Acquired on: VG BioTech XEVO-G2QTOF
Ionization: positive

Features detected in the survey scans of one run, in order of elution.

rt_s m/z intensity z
269 220.124 5.0e2 -
269 535.113 8.4e2 -
269 606.275 7.0e2 1
269 706.229 5.6e2 -
269 606.258 7.3e2 -
269 605.272 4.6e2 -
270 677.248 6.9e2 -
270 834.292 1.1e3 1
270 273.068 6.2e2 -
270 706.204 5.7e2 -
270 594.287 5.4e2 -
270 417.263 4.8e2 -
270 604.277 4.5e2 -
270 527.191 6.9e2 -
270 834.245 6.7e2 -
271 527.202 5.3e2 -
271 651.212 5.3e2 -
271 273.075 6.4e2 -
271 545.199 5.0e2 -
271 604.249 4.7e2 -
271 339.256 4.4e2 -
271 835.260 4.3e2 1
271 643.170 5.2e2 -
271 646.280 4.5e2 -
271 121.100 4.4e2 -
271 435.105 5.0e2 -
271 417.266 1.1e3 -
271 595.309 9.6e2 -
271 741.412 5.2e2 1
271 211.171 4.8e2 -
271 1020.438 4.7e2 -
271 173.132 1.2e3 -
271 741.391 6.4e2 1
271 638.266 5.2e2 1
272 660.247 1.4e3 -
272 210.157 1.2e3 -
272 163.147 7.3e2 -
272 393.183 5.2e2 -
272 509.180 1.1e3 -
272 135.081 9.3e2 -
272 604.264 5.1e2 -
272 393.194 4.6e2 -
272 107.085 4.5e2 -
272 643.178 6.7e2 1
272 410.156 6.4e2 -
272 637.272 1.3e3 -
272 509.197 6.1e2 -
272 595.320 7.4e2 -
272 138.100 6.0e2 -
272 631.223 9.6e2 -
272 638.242 6.6e2 1
272 692.203 4.7e2 -
272 777.254 1.2e3 -
272 646.263 9.6e2 -
272 595.306 9.4e2 -
272 193.152 5.2e2 -
272 741.415 5.1e2 -
272 491.190 4.5e2 -
272 631.199 1.3e3 -
272 211.168 1.3e3 1
272 411.162 5.8e2 -
272 626.161 4.8e2 -
272 651.208 7.9e2 -
272 638.272 5.2e2 -
273 527.194 1.2e3 -
273 673.213 1.2e3 -
273 1060.418 7.2e2 -
273 632.190 5.7e2 -
273 164.038 5.2e2 -
273 450.102 7.4e2 -
273 625.144 6.9e2 -
273 651.235 6.5e2 -
273 646.284 6.2e2 -
273 643.163 5.8e2 1
273 778.256 5.0e2 -
273 1337.443 5.0e2 1
273 510.184 4.3e2 -
273 271.058 5.8e2 -
273 606.253 4.4e2 -
273 679.247 5.9e2 -
273 410.159 5.8e2 -
273 1020.388 5.0e2 -
273 175.147 4.2e2 -
273 637.256 1.4e3 -
273 673.231 6.9e2 -
273 411.175 4.4e2 -
273 678.229 8.9e2 -
273 630.149 4.9e2 -
273 606.281 4.4e2 -
274 625.173 9.4e2 -
274 149.135 4.5e2 -
274 594.330 6.1e2 -
274 416.280 5.9e2 -
274 672.206 1.3e3 -
274 651.237 5.1e2 -
274 287.056 6.4e2 -
275 535.097 1.1e3 -
275 651.223 9.9e2 -
275 416.259 7.3e2 -
275 777.242 5.0e2 -
